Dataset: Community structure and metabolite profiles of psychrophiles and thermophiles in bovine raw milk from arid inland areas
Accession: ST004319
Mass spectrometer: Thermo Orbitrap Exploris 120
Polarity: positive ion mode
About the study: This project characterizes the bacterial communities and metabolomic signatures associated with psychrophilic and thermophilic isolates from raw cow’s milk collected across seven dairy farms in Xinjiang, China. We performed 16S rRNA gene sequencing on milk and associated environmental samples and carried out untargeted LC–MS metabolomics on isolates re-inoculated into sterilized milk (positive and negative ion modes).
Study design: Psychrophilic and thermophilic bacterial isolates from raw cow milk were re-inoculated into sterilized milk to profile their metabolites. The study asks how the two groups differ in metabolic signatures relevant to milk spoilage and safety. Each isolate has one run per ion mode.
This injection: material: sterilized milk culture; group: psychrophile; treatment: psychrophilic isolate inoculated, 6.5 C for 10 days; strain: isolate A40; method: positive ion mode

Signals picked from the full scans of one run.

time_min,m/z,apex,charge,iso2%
5.37,415.1722,1.3e5,-,-
5.37,469.1802,1.1e5,-,-
5.37,328.1213,9.6e4,-,-
5.37,156.9663,4.4e4,-,-
5.37,372.3481,4.4e4,-,-
5.37,123.0807,4.3e4,-,-
5.37,576.4107,4.3e4,-,-
5.37,104.1072,4.1e4,-,-
5.37,292.1033,4.0e4,-,-
5.37,141.0913,3.9e4,-,-
5.37,323.2422,1.6e5,-,-
5.37,109.1014,1.0e5,-,-
5.37,339.3741,9.7e4,-,-
5.37,313.1993,5.9e4,-,-
5.37,183.9890,5.4e4,-,-
5.37,255.2324,4.5e4,-,-
5.37,645.9788,4.1e4,-,-
5.38,268.1889,1.7e5,-,-
5.38,369.5998,1.6e5,3,-
5.38,387.3225,1.0e5,-,-
5.38,135.0807,8.8e4,-,-
5.38,107.0493,6.3e4,-,-
5.38,195.1383,5.1e4,-,-
5.38,398.9510,3.9e4,-,-
5.38,195.9938,1.9e5,-,-
5.38,847.7004,1.4e5,-,-
5.38,186.9814,1.1e5,-,-
5.38,227.1261,1.1e5,-,-
5.38,439.2987,6.2e4,-,-
5.38,216.1014,4.3e4,-,-
5.38,183.1019,4.1e4,-,-
5.39,574.3611,6.9e4,-,-
5.39,200.2378,6.2e4,-,-
5.39,312.2349,4.2e4,-,-
5.39,384.9443,4.3e4,-,-
5.39,315.6320,4.1e4,-,-
5.39,227.9833,3.9e4,-,-
5.39,362.3274,1.6e5,1,-
5.39,249.1853,4.4e4,-,-
5.40,272.2590,2.5e5,1,-
5.40,528.2649,5.3e4,-,-
5.40,248.1438,5.2e4,-,-
5.40,184.1700,5.2e4,-,-
5.40,130.9667,4.7e4,-,-
5.40,294.2046,4.4e4,-,-
5.40,419.1670,3.9e4,-,-
5.41,254.2121,1.9e5,-,-
5.41,272.2227,1.6e5,-,-
5.41,195.1019,1.2e5,-,-
5.41,237.1488,4.0e4,-,-
5.41,268.2640,2.1e5,1,-
5.41,262.1784,2.1e5,1,-
5.41,240.1964,1.1e5,-,-
5.41,192.1387,1.0e5,-,-
5.41,200.1649,4.6e4,-,-
5.41,165.0914,4.1e4,-,-
5.42,360.2682,5.8e4,-,-
5.42,416.3531,4.5e4,-,-
5.42,424.1224,4.4e4,-,-
5.42,265.1792,3.7e4,-,-
5.43,221.1905,1.5e5,1,-
5.44,346.3324,3.1e5,1,-
5.44,272.2954,2.0e5,1,-
5.44,509.2769,1.5e5,1,-
5.44,390.3590,8.0e4,-,-
5.44,463.2183,4.1e4,-,-
5.44,485.2004,2.2e5,1,-
5.44,112.5200,7.2e4,-,-
5.44,480.2453,6.8e4,-,-
5.44,430.6540,6.5e4,-,-
5.44,238.1570,4.6e4,-,-
5.45,330.3010,3.6e5,1,-
5.45,554.2356,1.6e5,1,-
5.45,576.2175,8.6e4,-,-
5.45,237.2330,3.9e4,-,-
5.46,847.4995,1.8e5,-,-
5.46,214.2534,1.1e5,-,-
5.46,266.1733,5.8e4,-,-
5.46,244.1913,7.8e4,-,-
5.47,203.1798,1.6e5,1,-
5.47,181.1227,7.0e4,-,-
5.47,293.1014,4.6e4,-,-
5.48,140.0684,2.2e5,-,-
5.48,224.0633,7.6e4,-,-
5.48,321.9201,7.6e4,-,-
5.48,225.0610,5.8e4,-,-
5.48,185.0812,8.4e4,-,-
5.48,129.0184,5.5e4,-,-
5.49,305.1601,2.8e5,1,-
5.49,259.1544,9.5e4,-,-
5.49,424.3221,7.6e4,-,-
5.49,403.2944,5.9e4,-,-
5.49,203.0919,5.4e4,-,-
5.49,175.1121,4.1e4,-,-
5.50,401.2964,2.0e5,2,-
5.50,391.2101,1.8e5,1,-
5.50,298.2747,5.0e4,-,-
5.50,386.2545,4.6e4,-,-
5.51,321.1467,9.9e4,-,-
5.51,321.5856,1.1e5,-,-
5.51,255.1596,7.5e4,-,-
5.52,402.3223,1.5e5,1,-
5.52,344.3165,4.9e4,-,-
5.52,286.3110,1.6e5,1,-
5.52,847.9007,1.2e5,-,-
5.52,355.1372,3.8e4,-,-
5.53,179.1070,7.0e4,-,-
5.53,112.5199,6.6e4,-,-
5.53,362.3272,5.6e4,-,-
5.53,279.2322,1.5e5,1,-
5.53,261.1942,6.0e4,-,-
5.53,368.3140,5.9e4,-,-
5.53,193.1227,4.3e4,-,-
5.53,315.6321,3.9e4,-,-
5.54,665.2672,6.3e4,-,-
5.54,102.1279,4.6e4,-,-
5.54,453.3695,4.3e4,-,-
5.54,102.0915,4.2e4,-,-
5.54,201.9729,4.0e4,-,-
5.54,327.1058,1.4e5,-,-
5.55,390.3589,1.1e5,-,-
5.55,334.3114,4.6e4,-,-
5.55,242.2848,4.5e4,-,-
5.55,374.2716,1.3e5,3,-
5.56,427.3947,4.0e4,-,-
5.56,262.2535,7.4e4,-,-
5.56,539.2892,3.7e4,-,-
5.56,483.1959,1.1e5,-,-
5.56,403.2940,9.3e4,-,-
5.56,238.1077,6.5e4,-,-
5.56,857.4380,4.4e4,-,-
5.57,225.1490,3.1e5,1,-
5.57,152.0709,5.5e4,-,-
5.57,416.1561,6.8e4,-,-
5.57,429.1877,6.0e4,-,-
5.58,468.3093,7.3e4,-,-
5.58,384.1299,5.4e4,-,-
5.58,319.0582,4.4e4,-,-
5.58,166.9892,4.1e4,-,-
5.58,355.9335,4.0e4,-,-
5.58,119.5281,3.9e4,-,-
5.58,461.2140,1.9e5,1,-
5.58,214.2534,1.1e5,-,-
5.58,316.3531,1.0e5,-,-
5.58,429.2234,9.3e4,-,-
5.58,100.5129,6.1e4,-,-
5.58,275.1858,5.6e4,-,-
5.58,203.1797,4.2e4,-,-
5.59,316.2882,1.4e5,-,-
5.59,152.9951,4.2e4,-,-
5.60,297.1681,1.3e5,-,-
5.60,130.5335,4.1e4,-,-
5.60,681.4853,3.9e4,-,-
5.60,302.2697,3.6e5,-,-
5.60,473.3190,5.7e4,-,-
5.60,901.5592,5.0e4,-,-
5.60,353.1729,4.8e4,-,-
5.60,766.5605,4.5e4,-,-
5.60,328.2486,4.7e4,-,-
5.60,251.2009,4.6e4,-,-
5.60,334.1141,4.5e4,-,-
5.61,300.2901,1.7e5,1,-
5.61,312.2904,1.0e5,-,-
5.61,328.2853,9.8e4,-,-
5.61,425.2154,4.5e4,-,-
5.61,299.1840,4.2e4,-,-
5.61,597.4882,3.8e4,-,-
5.61,116.9621,1.6e5,-,-
5.61,265.1054,9.2e4,-,-
5.61,280.1891,7.8e4,-,-
5.61,258.2069,5.1e4,-,-
5.61,407.3327,4.6e4,-,-
5.62,264.1939,2.1e5,-,-
5.62,222.1129,7.7e4,-,-
5.62,453.3367,4.5e4,-,-
5.62,330.3010,1.4e5,-,-
5.62,206.1215,6.5e4,-,-
5.62,305.1734,4.3e4,-,-
5.63,185.9838,3.6e5,-,-
5.63,271.1888,2.6e5,1,-
5.63,242.2120,2.1e5,-,-
5.63,343.2102,1.7e5,-,-
5.63,623.9190,8.5e4,2,-
5.63,344.2807,7.0e4,-,-
5.63,761.5892,4.3e4,-,-
5.63,790.6299,4.2e4,-,-
5.63,184.9859,2.7e5,-,-
5.63,277.1799,1.1e5,-,-
5.63,249.2065,9.7e4,-,-
5.63,385.8352,6.8e4,-,-
5.63,504.3248,5.3e4,-,-
5.63,321.2276,4.8e4,-,-
5.63,262.1444,4.6e4,-,-
5.63,143.9593,4.0e4,-,-
5.64,300.3263,1.2e5,-,-
5.64,115.9643,9.3e4,-,-
5.64,101.5089,7.2e4,-,-
5.64,394.1357,5.9e4,-,-
5.64,204.9672,5.6e4,-,-
5.64,155.9750,5.4e4,-,-
5.64,137.1075,5.1e4,-,-
5.64,352.1242,4.5e4,-,-
5.64,178.1230,4.5e4,-,-
5.64,745.4985,4.2e4,-,-
5.64,199.0154,3.7e4,-,-
5.64,139.9881,2.5e5,-,-
5.64,363.3015,2.3e5,-,-
5.64,571.2371,2.0e5,-,-
5.64,113.0169,1.8e5,-,-
5.64,262.2534,1.0e5,-,-
5.64,286.2744,1.0e5,-,-
5.64,323.7441,9.3e4,-,-
5.64,100.5129,8.6e4,-,-
5.64,382.3298,8.4e4,-,-
5.64,165.9913,8.4e4,-,-
5.64,566.2811,8.0e4,-,-
5.64,282.2797,5.9e4,-,-
5.64,771.5159,5.8e4,-,-
5.64,171.1383,5.7e4,-,-
5.64,209.0134,5.5e4,-,-
5.64,394.2878,5.1e4,-,-
5.64,282.2223,5.1e4,-,-
5.64,293.2118,5.1e4,-,-
5.64,130.0865,4.5e4,-,-
5.64,620.7088,4.2e4,-,-
5.65,228.2690,1.1e5,-,-
5.65,516.8542,1.0e5,-,-
5.65,208.0158,8.0e4,-,-
5.65,129.0661,5.6e4,-,-
5.65,196.0914,4.0e4,-,-
5.65,360.3292,7.5e4,-,-
5.65,221.9944,5.0e4,-,-
5.65,140.9960,5.0e4,-,-
5.65,114.9717,4.7e4,-,-
5.65,101.0115,4.6e4,-,-
5.65,738.5059,3.8e4,-,-
5.66,144.9571,1.2e5,-,-
5.66,112.5198,1.0e5,-,-
5.66,117.9597,4.5e4,-,-
5.66,746.5700,4.4e4,-,-
5.66,453.1691,4.3e4,-,-
5.66,266.1545,4.3e4,-,-
5.66,360.6150,1.0e5,-,-
5.66,132.5314,8.5e4,-,-
5.66,519.8223,7.0e4,2,-
5.66,376.2036,5.9e4,-,-
5.66,271.2273,4.1e4,-,-
5.67,415.2120,3.3e5,1,-
5.67,195.1383,4.5e4,-,-
5.67,125.9864,3.9e4,-,-
5.67,460.2713,1.6e5,-,-
5.67,276.1940,1.1e5,-,-
5.67,254.2122,9.7e4,-,-
5.67,156.9909,9.3e4,-,-
5.67,104.1072,6.7e4,-,-
5.67,709.5162,4.3e4,-,-
5.68,804.5027,9.8e4,1,-
5.68,298.2746,6.4e4,-,-
5.68,319.2266,5.1e4,-,-
5.68,208.1338,4.2e4,-,-
5.68,761.5891,3.8e4,-,-
5.68,146.0814,3.7e4,-,-
5.68,201.1966,1.4e5,-,-
5.68,393.6193,6.2e4,3,-
5.68,341.1970,5.5e4,-,-
5.68,430.9880,4.4e4,-,-
5.69,363.1965,6.2e4,-,-
5.69,378.9433,5.4e4,-,-
5.69,388.2559,4.0e4,-,-
5.69,768.5538,3.8e4,-,-
5.69,357.2179,1.2e5,-,-
5.69,306.2801,5.9e4,-,-
5.69,385.3162,4.7e4,-,-
5.69,281.2476,3.9e4,-,-
5.70,319.3302,2.1e5,-,-
5.70,108.0230,9.1e4,-,-
5.70,317.3445,7.3e4,-,-
5.70,365.1734,7.0e4,-,-
5.70,207.1380,6.5e4,-,-
5.70,240.1389,5.5e4,-,-
5.70,148.9773,4.3e4,-,-
5.70,251.2008,4.3e4,-,-
5.70,544.3501,1.2e5,-,-
5.70,566.3317,1.2e5,-,-
5.70,316.2837,1.2e5,-,-
5.70,343.3328,1.1e5,-,-
5.70,978.7697,8.8e4,1,51
5.70,379.2783,7.7e4,-,-
5.70,184.0018,7.6e4,-,-
5.70,639.6225,7.2e4,-,-
5.70,225.1321,5.1e4,-,-
5.70,145.9858,5.1e4,-,-
5.70,137.0460,4.8e4,-,-
5.70,197.1176,4.3e4,-,-
5.70,397.3479,3.9e4,-,-
5.70,119.0898,3.9e4,-,-
5.70,377.7039,3.8e4,-,-
5.71,383.3330,1.1e5,-,-
5.71,112.5198,8.7e4,-,-
5.71,433.4009,7.5e4,-,-
5.71,661.6027,6.0e4,-,-
5.71,255.1598,5.7e4,-,-
5.71,602.5222,5.1e4,-,-
5.71,298.3109,5.1e4,-,-
5.71,395.1835,5.0e4,-,-
5.71,175.1484,4.7e4,-,-
5.71,759.2234,4.6e4,-,-
5.71,175.9548,4.3e4,-,-
5.71,359.2413,4.2e4,-,-
5.71,382.3297,2.5e5,-,-
5.71,141.9836,1.2e5,-,-
5.71,100.5129,9.2e4,-,-
5.71,456.3326,4.9e4,-,-
5.71,143.9593,4.3e4,-,-
5.71,745.5000,4.3e4,-,-
5.72,434.3203,2.3e5,2,-
5.72,286.3109,2.2e5,-,-
5.72,242.2847,1.5e5,-,-
5.72,759.5690,1.1e5,-,-
5.72,767.6149,1.1e5,-,-
5.72,702.5061,4.4e4,-,-
5.72,384.8134,1.8e5,-,-
5.72,207.0180,1.0e5,-,-
5.72,299.2013,6.4e4,-,-
5.72,393.6196,6.1e4,-,-
5.72,741.4449,4.7e4,-,-
5.72,180.0660,4.3e4,-,-
5.72,333.2054,4.0e4,-,-
5.72,269.1753,4.0e4,-,-
5.73,110.5220,1.4e5,-,-
5.73,177.0549,1.2e5,-,-
5.73,223.0969,7.9e4,-,-
5.73,307.1895,4.9e4,-,-
5.73,934.7429,5.1e4,-,-
5.73,423.2366,3.8e4,-,-
5.73,114.0551,3.8e4,-,-
5.73,406.3299,2.0e5,-,-
5.73,317.1365,1.2e5,-,-
5.73,152.0709,5.5e4,-,-
5.73,235.1331,4.5e4,-,-
5.73,302.2696,4.1e4,-,-
5.74,177.1278,5.5e4,-,-
5.74,297.1679,2.1e5,-,-
5.74,252.9976,7.6e4,-,-
5.74,114.0167,5.6e4,-,-
5.74,331.2638,5.5e4,-,-
5.74,265.1046,5.3e4,-,-
5.75,331.0028,2.2e5,-,-
5.75,344.3166,1.8e5,-,-
5.75,311.1860,1.8e5,1,-
5.75,174.9926,3.9e4,-,-
5.75,300.2903,1.3e5,-,-
5.75,251.0006,1.3e5,-,-
5.75,251.1815,5.2e4,-,-
5.75,679.5634,4.3e4,-,-
5.75,509.2802,3.9e4,-,-
5.76,447.1983,3.3e5,1,-
5.76,475.2297,2.2e5,1,-
5.76,407.3324,5.0e4,-,-
5.76,398.3084,4.7e4,-,-
5.77,517.9036,1.7e5,2,-
5.77,219.1384,1.5e5,-,-
5.77,371.3284,1.5e5,-,-
5.77,256.3004,9.8e4,-,-
5.77,427.2122,8.2e4,-,-
5.77,430.6538,4.1e4,-,-
5.78,338.2672,1.2e5,-,-
5.78,112.5198,7.6e4,-,-
5.78,330.3010,2.4e5,1,-
5.78,296.2954,1.0e5,-,-
5.78,298.2746,6.0e4,-,-
5.78,134.9727,4.2e4,-,-
5.79,145.9858,7.3e4,-,-
5.79,466.2292,6.4e4,-,-
5.79,221.9943,5.8e4,-,-
5.79,388.3433,4.9e4,-,-
5.79,418.3904,4.6e4,-,-
5.79,286.3111,3.2e5,1,-
5.79,476.3247,1.1e5,-,-
5.79,518.9069,5.6e4,-,-
5.79,129.0661,5.2e4,-,-
5.79,380.2571,4.5e4,-,-
5.80,796.5715,2.4e5,1,-
5.80,751.5120,2.0e5,1,-
5.80,414.2160,1.6e5,-,-
5.80,387.1939,1.5e5,-,-
5.80,558.2307,1.4e5,-,-
5.80,407.3027,1.2e5,-,-
5.80,449.3489,9.3e4,-,-
5.80,237.6060,7.8e4,-,-
5.80,167.1070,7.2e4,-,-
5.80,780.5540,6.1e4,-,-
5.80,291.1950,4.8e4,-,-
5.80,817.5120,4.5e4,-,-
5.80,180.0659,4.2e4,-,-
5.80,403.2331,4.0e4,-,-
5.80,305.1583,4.0e4,-,-
5.80,563.1858,3.3e5,1,-
5.80,374.3638,2.3e5,1,-
5.80,277.1783,1.4e5,-,-
